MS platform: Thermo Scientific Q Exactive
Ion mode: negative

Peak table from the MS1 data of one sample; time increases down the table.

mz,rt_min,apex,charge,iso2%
166.015,10.99,6.5e4,-,-
101.981,10.99,4.9e4,-,-
157.098,11.02,9.1e4,-,-
144.975,11.02,7.9e4,-,-
225.052,11.04,5.2e4,-,-
310.935,11.04,4.4e4,-,-
107.036,11.04,3.9e4,-,-
154.947,11.06,2.8e5,-,-
85.029,11.06,1.3e5,-,-
116.090,11.06,5.7e4,-,-
182.989,11.06,5.4e4,-,-
116.113,11.09,9.1e4,-,-
87.045,11.11,3.6e5,1,-
131.035,11.11,2.8e5,-,-
130.135,11.11,1.8e5,-,-
180.926,11.11,4.8e4,-,-
95.980,11.14,2.3e5,-,-
183.005,11.14,9.0e4,-,-
334.897,11.14,3.6e4,-,-
122.967,11.16,5.2e4,-,-
204.971,11.21,2.1e5,-,-
141.071,11.21,7.4e4,-,-
286.974,11.21,5.9e4,-,-
162.960,11.23,2.7e5,-,-
228.932,11.23,1.8e5,-,-
188.939,11.23,1.7e5,-,-
181.009,11.26,3.2e5,-,-
96.977,11.26,1.6e5,-,-
100.986,11.26,1.2e5,-,-
246.981,11.26,9.8e4,-,-
270.943,11.26,8.7e4,-,-
143.991,11.26,7.5e4,-,-
294.904,11.26,5.3e4,-,-
204.913,11.26,5.2e4,-,-
206.950,11.26,3.7e4,-,-
130.134,11.30,1.5e5,-,-
145.051,11.30,1.1e5,-,-
195.906,11.30,6.8e4,-,-
135.895,11.30,4.5e4,-,-
141.070,11.33,8.4e4,-,-
236.953,11.35,6.5e4,-,-
116.036,11.35,4.6e4,-,-
283.998,11.37,5.2e4,-,-
367.028,11.37,4.8e4,-,-
475.134,11.40,1.4e5,-,-
114.992,11.40,3.6e4,-,-
131.045,11.42,3.8e5,-,-
145.030,11.42,3.5e5,-,-
359.125,11.42,3.4e5,1,-
104.035,11.42,3.3e5,-,-
92.006,11.42,2.3e5,-,-
244.974,11.42,2.2e5,-,-
130.040,11.42,1.7e5,-,-
288.054,11.42,5.6e4,-,-
407.137,11.42,3.8e4,-,-
87.027,11.44,3.7e5,-,-
116.112,11.44,3.1e5,-,-
76.039,11.44,2.2e5,-,-
185.154,11.44,2.1e5,-,-
331.097,11.44,4.7e4,-,-
130.061,11.47,1.2e5,-,-
251.048,11.47,1.1e5,-,-
101.013,11.47,4.4e4,-,-
303.012,11.47,4.2e4,-,-
381.107,11.47,4.1e4,-,-
167.108,11.47,3.6e4,-,-
75.009,11.49,3.8e5,-,-
158.034,11.49,1.7e5,-,-
380.153,11.49,1.1e5,-,-
331.114,11.49,7.4e4,-,-
95.976,11.49,7.0e4,-,-
135.030,11.49,5.1e4,-,-
85.018,11.49,4.2e4,-,-
116.888,11.49,4.0e4,-,-
174.038,11.51,1.9e5,-,-
77.015,11.51,1.7e5,-,-
250.076,11.51,1.3e5,-,-
365.147,11.51,8.7e4,-,-
183.103,11.51,8.1e4,-,-
145.003,11.51,7.9e4,-,-
119.050,11.51,7.8e4,-,-
255.090,11.51,6.8e4,-,-
116.080,11.51,4.4e4,-,-
117.019,11.54,3.8e5,-,-
103.022,11.54,3.3e5,-,-
289.050,11.54,2.4e5,-,-
269.059,11.54,1.1e5,-,-
248.198,11.54,6.2e4,-,-
287.090,11.54,5.1e4,-,-
105.072,11.56,1.8e5,-,-
185.103,11.56,1.2e5,-,-
413.116,11.56,8.1e4,-,-
334.128,11.56,8.0e4,-,-
156.067,11.56,6.6e4,-,-
545.208,11.56,6.3e4,-,-
90.046,11.56,5.8e4,-,-
297.153,11.56,5.4e4,-,-
223.156,11.56,4.8e4,-,-
259.077,11.56,4.6e4,-,-
75.020,11.56,3.9e4,-,-
156.027,11.58,3.8e5,-,-
179.038,11.58,3.7e5,-,-
564.234,11.58,3.3e5,-,-
94.039,11.58,2.9e5,-,-
207.058,11.58,2.7e5,-,-
166.997,11.58,2.4e5,-,-
357.110,11.58,2.4e5,1,-
201.071,11.58,1.9e5,-,-
158.939,11.58,1.5e5,-,-
367.154,11.58,1.1e5,-,-
452.160,11.58,7.3e4,-,-
219.046,11.58,5.9e4,-,-
301.152,11.58,5.7e4,-,-
89.991,11.58,5.4e4,-,-
328.104,11.58,5.4e4,-,-
154.002,11.58,4.8e4,-,-
141.056,11.58,4.7e4,-,-
125.053,11.61,2.2e5,-,-
116.032,11.61,2.1e5,-,-
130.041,11.61,1.5e5,-,-
372.166,11.61,1.4e5,-,-
265.148,11.61,8.7e4,-,-
331.097,11.61,7.0e4,-,-
92.045,11.61,6.4e4,-,-
248.196,11.61,6.3e4,-,-
215.033,11.61,5.4e4,-,-
92.024,11.61,5.1e4,-,-
154.123,11.61,4.9e4,-,-
102.019,11.61,3.6e4,-,-
105.072,11.63,2.5e5,-,-
167.135,11.63,2.2e5,-,-
88.040,11.63,2.0e5,-,-
239.078,11.63,1.8e5,-,-
184.153,11.63,1.7e5,-,-
183.994,11.63,1.7e5,-,-
99.027,11.63,1.6e5,-,-
365.140,11.63,1.5e5,-,-
149.114,11.63,1.3e5,-,-
225.054,11.63,9.0e4,-,-
136.024,11.63,8.7e4,-,-
185.049,11.63,7.8e4,-,-
185.112,11.63,6.6e4,-,-
138.067,11.63,6.4e4,-,-
89.016,11.63,6.1e4,-,-
307.113,11.63,6.0e4,-,-
543.192,11.63,5.5e4,-,-
372.130,11.63,5.4e4,-,-
195.051,11.63,5.0e4,-,-
99.999,11.63,4.0e4,-,-
232.077,11.65,4.1e5,-,-
117.033,11.65,3.9e5,-,-
211.073,11.65,3.1e5,-,-
110.045,11.65,2.8e5,-,-
316.171,11.65,2.8e5,-,-
77.015,11.65,2.6e5,-,-
371.390,11.65,2.4e5,-,-
205.051,11.65,2.1e5,-,-
76.028,11.65,2.0e5,-,-
563.231,11.65,1.4e5,-,-
619.244,11.65,1.3e5,-,-
71.014,11.65,1.1e5,-,-
210.076,11.65,9.6e4,-,-
171.066,11.65,8.6e4,-,-
116.026,11.65,8.3e4,-,-
353.150,11.65,8.0e4,-,-
138.056,11.65,6.5e4,-,-
117.078,11.65,5.2e4,-,-
343.066,11.65,4.9e4,-,-
393.142,11.68,4.0e5,-,-
564.226,11.68,3.9e5,-,-
135.048,11.68,3.7e5,-,-
377.139,11.68,3.5e5,-,-
102.046,11.68,3.1e5,-,-
369.154,11.68,3.1e5,-,-
120.057,11.68,3.1e5,-,-
153.059,11.68,2.9e5,-,-
453.163,11.68,2.8e5,-,-
370.933,11.68,2.6e5,-,-
186.077,11.68,2.1e5,-,-
278.118,11.68,1.5e5,-,-
343.075,11.68,1.5e5,-,-
433.160,11.68,1.4e5,-,-
219.010,11.68,1.4e5,-,-
107.042,11.68,1.4e5,-,-
311.169,11.68,1.1e5,-,-
228.082,11.68,1.1e5,-,-
461.149,11.68,1.0e5,-,-
397.156,11.68,1.0e5,-,-
376.143,11.68,1.0e5,-,-
121.033,11.68,9.0e4,-,-
283.053,11.68,6.0e4,-,-
350.155,11.68,5.9e4,-,-
71.032,11.68,5.9e4,-,-
308.129,11.68,5.5e4,-,-
86.024,11.68,5.4e4,-,-
243.091,11.70,2.4e5,-,-
379.379,11.70,2.3e5,-,-
378.908,11.70,2.3e5,-,-
370.930,11.70,2.2e5,-,-
317.118,11.70,2.1e5,-,-
430.178,11.70,2.0e5,-,-
152.056,11.70,1.2e5,-,-
249.069,11.70,1.0e5,-,-
230.078,11.70,9.5e4,-,-
331.114,11.70,9.3e4,-,-
579.225,11.70,9.1e4,-,-
326.097,11.70,8.8e4,-,-
380.147,11.70,8.8e4,-,-
116.035,11.70,7.8e4,-,-
377.914,11.70,6.3e4,-,-
167.997,11.70,6.3e4,-,-
270.093,11.70,5.4e4,-,-
134.047,11.72,3.4e5,-,-
149.113,11.72,1.8e5,-,-
221.157,11.72,1.5e5,-,-
86.051,11.72,1.5e5,-,-
165.059,11.72,1.0e5,-,-
275.108,11.72,7.5e4,-,-
390.295,11.72,5.8e4,-,-
147.048,11.72,5.3e4,-,-
84.009,11.72,4.9e4,-,-
173.046,11.72,4.7e4,-,-
227.087,11.75,3.3e5,-,-
104.062,11.75,2.4e5,-,-
113.024,11.75,1.4e5,-,-
161.046,11.75,9.8e4,-,-
132.092,11.75,8.7e4,-,-
75.063,11.75,7.0e4,-,-
339.200,11.75,7.0e4,-,-
120.987,11.75,6.8e4,-,-
172.142,11.75,5.5e4,-,-
182.066,11.75,5.4e4,-,-
93.039,11.75,5.3e4,-,-
326.111,11.75,4.9e4,-,-
377.908,11.75,4.4e4,-,-
181.054,11.75,3.9e4,-,-
379.383,11.77,2.6e5,-,-
373.126,11.77,1.5e5,-,-
114.056,11.77,8.1e4,-,-
378.385,11.77,6.1e4,-,-
92.024,11.77,5.9e4,-,-
143.035,11.77,5.1e4,-,-
372.129,11.77,4.7e4,-,-
92.027,11.77,4.4e4,-,-
378.379,11.77,4.2e4,-,-
130.135,11.79,1.3e5,-,-
141.071,11.79,9.0e4,-,-
392.139,11.79,6.8e4,-,-
86.025,11.79,6.3e4,-,-
331.097,11.79,5.4e4,-,-
128.005,11.79,4.5e4,-,-
116.969,11.79,3.6e4,-,-
378.912,11.82,2.4e5,-,-
92.062,11.82,1.6e5,-,-
197.020,11.82,5.5e4,-,-
269.086,11.82,3.7e4,-,-
140.963,11.84,9.3e4,-,-
134.036,11.84,5.0e4,-,-
211.000,11.84,4.7e4,-,-
379.065,11.84,4.4e4,-,-
207.031,11.84,3.7e4,-,-
226.084,11.84,3.7e4,-,-
316.122,11.84,3.7e4,-,-
244.114,11.86,3.4e5,-,-
262.123,11.86,1.2e5,-,-
322.145,11.86,6.9e4,-,-
279.233,11.86,6.9e4,-,-
288.054,11.86,6.3e4,-,-
116.035,11.86,5.6e4,-,-
114.020,11.86,5.3e4,-,-
147.039,11.86,4.5e4,-,-
112.052,11.89,4.0e5,-,-
183.061,11.91,7.3e4,-,-
367.028,11.91,5.7e4,-,-
186.104,11.91,4.7e4,-,-
212.068,11.93,6.7e4,-,-
377.130,11.93,5.6e4,-,-
283.998,11.93,5.4e4,-,-
116.973,11.96,6.5e4,-,-
74.016,11.96,4.6e4,-,-
152.047,11.96,3.9e4,-,-
94.005,12.01,7.9e4,-,-
243.082,12.01,3.9e4,-,-
140.964,12.03,9.1e4,-,-
261.067,12.03,4.2e4,-,-
179.038,12.05,3.6e5,-,-
116.032,12.05,1.0e5,-,-
116.112,12.05,6.3e4,-,-
102.970,12.05,4.7e4,-,-
95.011,12.05,3.7e4,-,-
116.035,12.10,5.3e4,-,-
381.107,12.10,3.8e4,-,-
106.041,12.13,2.4e5,-,-
160.025,12.13,5.6e4,-,-
130.041,12.18,7.7e4,-,-
96.977,12.22,1.4e5,-,-
116.032,12.22,7.9e4,-,-
162.068,12.22,6.9e4,-,-
94.951,12.22,6.0e4,-,-
368.127,12.22,4.2e4,-,-
285.121,12.25,6.1e4,-,-
202.049,12.25,4.2e4,-,-
141.070,12.32,9.1e4,-,-
95.010,12.32,6.4e4,-,-
101.061,12.35,3.8e5,-,-
241.218,12.37,8.6e4,-,-
115.051,12.44,1.9e5,-,-
123.989,12.52,5.6e4,-,-
143.991,12.62,8.4e4,-,-
116.973,12.62,5.0e4,-,-
101.981,12.62,4.7e4,-,-
162.960,12.64,2.6e5,-,-
198.954,12.64,5.8e4,-,-
310.935,12.64,4.5e4,-,-
268.925,12.64,3.9e4,-,-
204.971,12.67,2.5e5,-,-
100.986,12.67,9.8e4,-,-
244.906,12.67,4.1e4,-,-
181.010,12.72,3.5e5,-,-
286.974,12.72,7.2e4,-,-
144.975,12.72,7.2e4,-,-
182.989,12.72,3.8e4,-,-
228.932,12.74,1.9e5,-,-
188.939,12.74,1.8e5,-,-
246.981,12.74,1.3e5,-,-
270.943,12.74,1.1e5,-,-
294.904,12.74,6.3e4,-,-
204.913,12.74,5.0e4,-,-
328.985,12.74,4.1e4,-,-
352.946,12.74,4.0e4,-,-
196.994,12.76,1.4e5,-,-
334.897,12.76,4.1e4,-,-
232.979,12.79,5.7e4,-,-
159.015,12.79,3.9e4,-,-
154.947,12.81,3.1e5,-,-
223.020,12.81,1.1e5,-,-
173.958,12.81,4.7e4,-,-
99.047,12.81,4.3e4,-,-
285.990,12.84,4.8e4,-,-
118.010,12.89,3.0e5,-,-
245.997,12.89,1.1e5,-,-
246.042,12.89,9.5e4,-,-
88.040,12.91,1.7e5,-,-
116.112,12.91,7.4e4,-,-
262.029,12.91,4.3e4,-,-
327.061,12.91,4.0e4,-,-
304.039,12.91,3.8e4,-,-
272.109,12.93,2.3e5,-,-
281.073,12.93,2.2e5,-,-
222.036,12.93,2.2e5,-,-
305.079,12.93,1.4e5,-,-
180.051,12.93,9.6e4,-,-
260.095,12.93,8.9e4,-,-
282.057,12.93,7.2e4,-,-
174.008,12.93,6.7e4,-,-
293.176,12.93,6.7e4,-,-
118.065,12.93,4.2e4,-,-
102.056,12.96,1.8e5,-,-
294.013,12.96,1.4e5,-,-
168.028,12.96,1.1e5,-,-
287.086,12.96,5.9e4,-,-
341.095,12.96,5.9e4,-,-
173.082,12.96,5.3e4,-,-
363.077,12.96,4.2e4,-,-
123.902,12.98,3.5e5,-,-
202.033,12.98,1.8e5,-,-
293.029,12.98,8.7e4,-,-
400.132,12.98,7.4e4,-,-
89.926,12.98,6.0e4,-,-
303.131,12.98,5.8e4,-,-
309.068,12.98,5.2e4,-,-
249.016,12.98,5.0e4,-,-
75.028,12.98,3.9e4,-,-
292.017,13.00,3.4e5,-,-
125.900,13.00,1.5e5,-,-
233.992,13.00,9.6e4,-,-
422.114,13.00,7.3e4,-,-
140.033,13.00,6.4e4,-,-
127.897,13.00,5.0e4,-,-
235.987,13.00,4.3e4,-,-
155.071,13.00,4.1e4,-,-
158.043,13.03,3.3e5,-,-
462.115,13.03,2.1e5,-,-
303.055,13.03,9.8e4,-,-
353.050,13.03,7.5e4,-,-
175.061,13.03,5.1e4,-,-
157.051,13.03,4.6e4,-,-
147.947,13.03,3.8e4,-,-
197.568,13.05,1.6e5,2,-
242.098,13.05,1.2e5,-,-
300.002,13.05,4.4e4,-,-
314.931,13.05,4.4e4,-,-
276.040,13.05,4.1e4,-,-
191.056,13.05,3.8e4,-,-
192.911,13.08,3.0e5,-,-
100.934,13.08,1.7e5,-,-
285.002,13.08,1.4e5,-,-
259.982,13.08,1.3e5,-,-
196.903,13.08,1.2e5,-,-
138.971,13.08,9.4e4,-,-
